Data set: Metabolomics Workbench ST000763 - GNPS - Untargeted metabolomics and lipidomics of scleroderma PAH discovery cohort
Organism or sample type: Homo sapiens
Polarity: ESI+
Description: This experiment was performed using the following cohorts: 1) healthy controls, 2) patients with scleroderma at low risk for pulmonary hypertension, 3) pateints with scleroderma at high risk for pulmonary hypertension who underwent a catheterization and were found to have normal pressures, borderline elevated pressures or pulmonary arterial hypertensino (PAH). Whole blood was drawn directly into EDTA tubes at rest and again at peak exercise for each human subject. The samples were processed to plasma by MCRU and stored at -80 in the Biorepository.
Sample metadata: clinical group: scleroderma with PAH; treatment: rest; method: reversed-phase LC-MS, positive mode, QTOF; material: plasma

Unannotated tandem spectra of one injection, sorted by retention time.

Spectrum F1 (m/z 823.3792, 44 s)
	823.3745|38
	437.1920|100
	409.1723|11

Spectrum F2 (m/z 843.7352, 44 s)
	475.3096|17
	475.2857|11
	474.2708|11
	473.2663|47
	453.1639|61
	437.2097|9
	437.1858|60
	429.2912|38
	429.2535|5
	429.2366|16
	428.2966|32
	428.2642|5
	416.2193|9
	415.2188|15
	415.2064|100
	413.2005|11
	411.2741|33
	409.1751|5
	119.0869|9

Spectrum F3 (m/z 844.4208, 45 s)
	844.4212|34
	432.2351|33
	430.2212|25
	415.2094|100
	413.1943|45
	395.1878|6
	279.1201|16
	263.1274|9
	119.0858|9

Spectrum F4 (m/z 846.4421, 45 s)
	846.4365|12
	432.2355|31
	415.2086|100
	397.2000|4
	281.1375|13
	135.0802|5
	119.0853|11

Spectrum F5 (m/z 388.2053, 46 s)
	371.3073|4
	371.1949|78
	353.2661|8
	335.2601|5
	332.1348|100
	331.1308|27
	315.1280|44
	314.1206|12
	296.3257|7
	276.0720|15
	275.0603|5
	232.0797|5
	185.0978|7
	176.0171|15
	175.0158|36
	157.1016|5
	133.0677|5
	129.0542|11

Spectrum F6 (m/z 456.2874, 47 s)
	456.2826|100
	439.3347|17
	439.2407|4
	439.2214|2
	421.3319|13
	403.3224|10
	385.3085|3
	375.3239|6
	327.2001|4
	279.2353|2
	245.2089|2
	177.1125|3
	133.0872|2
	120.0884|3
	119.0862|5
	89.0590|2
	88.1137|39
	59.0634|3

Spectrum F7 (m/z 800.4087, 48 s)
	800.4090|29
	432.2389|27
	415.2115|100
	386.2082|30
	369.1825|59
	313.1200|12
	281.1393|6
	119.0857|10

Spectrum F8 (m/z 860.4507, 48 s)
	860.4481|34
	446.2530|62
	432.2394|6
	429.2264|100
	415.2101|16
	119.0861|6

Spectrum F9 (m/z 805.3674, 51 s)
	805.3647|37
	437.1928|100
	391.1799|13

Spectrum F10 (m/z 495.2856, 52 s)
	495.2830|100
	453.1829|1
	437.2335|1
	437.1872|13
	435.1758|2
	435.1522|2
	231.1757|1
	99.0926|2
	59.0632|12

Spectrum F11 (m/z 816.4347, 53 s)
	816.4280|32
	474.2831|6
	439.2490|4
	432.2383|31
	415.2105|100
	402.2257|27
	385.2000|32
	281.1361|7
	251.1270|48
	133.0654|9
	119.0866|8

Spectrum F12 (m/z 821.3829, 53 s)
	821.3818|43
	437.1938|100
	407.1828|74

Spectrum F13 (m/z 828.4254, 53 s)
	828.4298|32
	438.1945|4
	432.2350|20
	415.2123|35
	414.2277|95
	397.2010|100
	263.1292|16
	119.0859|16

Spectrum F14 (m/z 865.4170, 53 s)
	865.4128|56
	481.2307|6
	453.1690|11
	451.2071|100
	451.1518|5
	437.1924|62

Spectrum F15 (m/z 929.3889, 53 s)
	929.3978|65
	869.3607|11
	867.3584|11
	867.3318|4
	515.3647|9
	515.3127|52
	515.1929|100
	515.1524|4
	514.3110|31
	514.1936|8
	473.1522|7
	437.1938|25
	416.2144|7

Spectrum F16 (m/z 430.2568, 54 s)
	430.2557|100
	413.1973|51
	395.1844|6
	385.2010|5
	279.1249|28
	263.1295|9
	251.1269|22
	133.0644|55
	119.0855|4
	88.1135|87

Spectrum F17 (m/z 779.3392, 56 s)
	779.3362|40
	437.1946|100
	365.1364|74

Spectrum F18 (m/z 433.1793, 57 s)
	416.2145|100
	282.1417|13
	281.1380|8
	136.0840|8
	135.0805|15
	133.0650|7
	120.0891|19
	119.0860|36

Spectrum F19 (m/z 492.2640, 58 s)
	492.2599|100
	475.2968|18
	475.2374|3
	474.3582|4
	433.1813|4
	433.1558|2
	419.2296|9
	407.1776|4
	383.0339|1
	363.1705|10
	307.1094|4
	251.0473|4
	239.1430|2
	219.2122|1
	184.0747|5
	102.1281|2
	88.1135|29
	59.0626|3

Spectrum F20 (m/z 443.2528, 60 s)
	443.2544|100
	426.2462|6
	425.3783|2
	425.3553|7
	407.3510|5
	398.2327|2
	398.2051|17
	389.3379|8
	383.1823|3
	383.1185|3
	356.1806|2
	323.1935|2
	323.1123|2
	309.1369|3
	291.1157|2
	279.2336|2
	264.1308|9
	263.1396|2
	263.1222|7
	147.1155|6
	133.0653|2
	120.0919|3
	119.0872|8
	101.1102|2
	100.1185|1
	100.1094|1
	88.1121|2
	59.0634|19

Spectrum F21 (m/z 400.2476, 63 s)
	400.2463|50
	383.1854|6
	337.1801|6
	233.1170|15
	133.0649|14
	88.1133|100

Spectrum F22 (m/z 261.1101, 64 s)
	261.1140|100
	243.1985|6
	226.1496|4
	220.0986|5
	205.1241|10
	201.2053|9
	201.0703|10
	201.0223|3
	183.1171|5
	174.1150|3
	160.0372|13
	160.0023|9
	159.1151|5
	159.0839|3
	159.0374|7
	159.0274|10
	158.9965|25
	142.0736|9
	141.0442|16
	141.0058|15
	140.0007|17
	133.0664|8
	131.0840|13
	99.9876|8
	99.9766|10
	98.9766|74
	83.0487|6
	73.0293|3

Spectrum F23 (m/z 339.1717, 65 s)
	339.1720|89
	321.2413|6
	297.2015|6
	283.1124|100
	279.1194|7
	252.1784|7
	227.0476|57
	219.0194|11
	185.1236|8
	171.0245|4
	158.9946|17
	133.0686|6
	129.0692|14
	128.0628|7
	123.0824|4
	102.1294|9
	98.9747|5
	57.0717|5

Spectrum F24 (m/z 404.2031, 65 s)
	404.2064|39
	387.1840|100
	369.3020|5
	369.2756|6
	363.2014|6
	363.0977|4
	331.1291|22
	299.9242|6
	281.2502|10
	267.1112|10
	219.2090|5
	175.0133|8
	151.0937|6
	121.0666|12
	105.0705|20
	88.1169|5

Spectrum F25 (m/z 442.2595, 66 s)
	442.2600|81
	425.3213|10
	397.1996|100
	389.3118|5
	327.2870|8
	291.1610|4
	275.1643|4
	275.1506|8
	274.1506|9
	263.1274|67
	199.1120|4
	171.1165|4
	133.0648|9
	119.0859|17
	88.1149|10

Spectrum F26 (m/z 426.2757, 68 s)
	426.2781|100
	409.3430|12
	409.3004|4
	391.2854|3
	373.3047|8
	292.1676|6
	291.1762|2
	267.1443|3
	259.1665|2
	187.1116|2
	141.0885|2
	134.0668|3
	133.0641|9
	119.0897|7
	102.1268|2
	100.1085|3
	88.1136|47
	85.0327|3

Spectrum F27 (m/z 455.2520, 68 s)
	455.2526|100
	438.2318|4
	304.1605|2
	119.0844|5
	59.0629|51

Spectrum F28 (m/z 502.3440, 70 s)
	485.3738|4
	415.2148|7
	361.2721|68
	249.1102|5
	119.0871|6
	88.1134|100
	88.0768|7
	59.0630|7

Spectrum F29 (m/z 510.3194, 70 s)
	510.3215|100
	493.3928|20
	493.3725|40
	475.3771|70
	469.1442|17
	457.3700|32
	457.3457|10
	457.2169|4
	451.1604|9
	439.3674|11
	439.3525|13
	429.3735|17
	421.3483|11
	415.3561|5
	397.1900|10
	359.2700|5
	347.3052|4
	343.2645|5
	341.2896|5
	331.2743|4
	327.2049|6
	283.1737|12
	249.1855|5
	245.1905|4
	211.2013|5
	193.1897|4
	119.0865|5
	88.1134|48

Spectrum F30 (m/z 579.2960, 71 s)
	579.3012|18
	521.3416|100
	520.3417|8
	503.3313|5
	452.1699|5
	301.1412|30
	185.0758|5
	184.0722|14

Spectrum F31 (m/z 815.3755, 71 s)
	815.3794|42
	419.1817|100

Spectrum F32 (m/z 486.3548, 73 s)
	486.3535|100
	469.3915|10
	469.3689|6
	469.2041|3
	455.1859|3
	451.3749|26
	451.3277|6
	441.2513|6
	433.3665|20
	433.3341|3
	415.3568|34
	405.3675|14
	399.2551|8
	397.3426|5
	391.3574|3
	387.3526|5
	303.2302|4
	293.2505|3
	231.0798|3
	229.2031|5
	195.1344|3
	187.1346|3
	173.1351|4
	135.0782|3
	133.0642|5
	100.1113|5
	89.1141|3
	88.1139|42

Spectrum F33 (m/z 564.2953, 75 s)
	564.2960|100
	547.4290|5
	547.3420|3
	547.2678|38
	547.2133|4
	529.4257|11
	520.3461|12
	505.2300|5
	504.2882|3
	503.1827|26
	461.2066|48
	413.1960|65
	395.1814|5
	279.1218|21
	251.2032|4
	184.0725|4
	133.0652|31
	119.0844|8

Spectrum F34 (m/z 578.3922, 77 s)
	578.3893|14
	520.3384|100
	502.3280|6
	184.0731|10

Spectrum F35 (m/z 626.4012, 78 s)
	626.4026|100
	568.3372|24
	566.3269|2
	566.3053|2
	564.3095|1
	564.2887|2
	550.3219|3
	544.3240|3
	542.3202|2
	527.2974|11
	514.3206|4
	510.2574|2
	501.1973|2
	488.3728|1
	485.2353|1
	483.2494|2
	463.1966|2
	461.1944|5
	415.2221|2
	415.1977|2
	184.0749|2
	113.0969|18

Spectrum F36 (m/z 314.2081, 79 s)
	297.2416|19
	279.2307|15
	279.1760|17
	261.1667|6
	249.1675|10
	149.0227|6
	119.0864|100
	91.0565|6
	88.1131|4

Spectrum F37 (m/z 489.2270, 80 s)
	489.2317|100
	472.3278|2
	472.2741|14
	472.2533|5
	445.3612|2
	431.1754|3
	416.2187|10
	415.2075|5
	321.2414|3
	310.1747|1
	281.1259|3
	250.1174|5
	249.1107|1
	136.0785|2
	135.0817|2
	133.0641|3
	120.0872|6
	119.0844|7
	105.0693|4
	59.0637|28

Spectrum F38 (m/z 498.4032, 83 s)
	481.3750|30
	480.3338|12
	417.3673|4
	327.1988|28
	186.0774|41
	185.0758|51
	184.0734|100
	177.1119|7
	133.0860|9
	124.9993|5
	89.0612|5

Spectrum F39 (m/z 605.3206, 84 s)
	605.3198|100
	588.3627|1
	587.4277|2
	547.3576|18
	546.3654|1
	545.3863|3
	545.2814|2
	545.1395|1
	518.3201|1
	425.1530|1
	317.1796|12
	184.0737|2
	59.0634|6

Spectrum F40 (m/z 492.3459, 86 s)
	475.2964|51
	432.1989|4
	432.1711|18
	431.1780|6
	419.2337|25
	363.1748|33
	307.1097|14
	251.0463|8
	89.1174|34
	88.1134|100

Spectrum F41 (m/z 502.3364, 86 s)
	485.3430|26
	485.2943|13
	484.2799|44
	443.2740|23
	361.2729|65
	359.2052|12
	330.2815|9
	313.2742|10
	291.2300|5
	287.2391|4
	269.2291|4
	189.1643|5
	119.0855|5
	100.1135|100
	88.1140|11
	83.0869|7

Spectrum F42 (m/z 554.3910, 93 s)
	554.3918|14
	496.3386|100
	478.3294|8
	184.0736|13

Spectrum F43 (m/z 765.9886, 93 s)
	765.9857|21
	519.3246|11
	518.3204|100
	459.2480|27

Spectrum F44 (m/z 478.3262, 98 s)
	478.3297|100
	461.3663|4
	461.1851|58
	436.1715|46
	435.1681|9
	433.1549|11
	419.2532|3
	418.1629|3
	405.1216|14
	380.1108|6
	379.1083|2
	377.0901|8
	349.0648|3
	337.2741|3
	335.1774|3
	321.0300|9
	230.0071|9
	229.0028|23
	223.0492|5
	184.0437|3
	183.0421|9
	165.0300|6
	163.0168|3
	147.0181|4
	117.0102|2
	88.1128|7

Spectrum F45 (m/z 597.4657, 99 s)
	580.1735|6
	498.3400|6
	497.3329|4
	496.3390|100
	184.0733|10
	104.1083|4

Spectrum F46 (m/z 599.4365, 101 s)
	599.4409|100
	582.2551|13
	582.2271|13
	582.1818|5
	581.3535|7
	568.2937|7
	544.3404|3
	541.3775|4
	541.3293|8
	539.3447|9
	539.1713|6
	539.1156|8
	526.1884|7
	526.1683|5
	512.3489|9
	510.3517|5
	500.3005|3
	499.0858|4
	498.3428|16
	497.3547|4
	495.3297|4
	495.1302|3
	479.2983|3
	219.1721|5
	184.0695|3
	104.1066|5
	100.1141|3
	59.0629|37

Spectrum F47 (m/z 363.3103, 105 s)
	363.3070|97
	346.0180|19
	303.2280|27
	281.1770|20
	280.2037|15
	195.1215|100
	177.1134|11
	151.0967|4
	133.0880|25
	89.0613|17
	84.0871|7
	59.0641|7

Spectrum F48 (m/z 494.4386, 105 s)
	494.4393|100
	492.7751|3
	477.2173|9
	476.2993|4
	459.3321|5
	435.2748|20
	435.1650|12
	434.2813|3
	407.2324|2
	371.0202|2
	283.1674|5
	229.0021|4
	165.0207|2
	163.0138|4
	133.0927|2
	88.1127|51
	86.0986|4

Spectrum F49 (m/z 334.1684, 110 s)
	334.1731|100
	332.1663|3
	317.2492|5
	317.1390|2
	299.2499|6
	299.2281|1
	281.2466|7
	208.0304|1
	179.9904|1
	141.9838|1
	133.0653|1
	95.0854|1
	69.0712|1
	54.9386|1

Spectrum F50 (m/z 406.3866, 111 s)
	406.3861|85
	365.1931|8
	346.2089|5
	323.2292|6
	281.0505|4
	88.1127|100

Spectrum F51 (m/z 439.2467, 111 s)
	439.2478|50
	379.2158|16
	319.1942|100
	263.1281|4
	207.1014|4
	135.0808|5
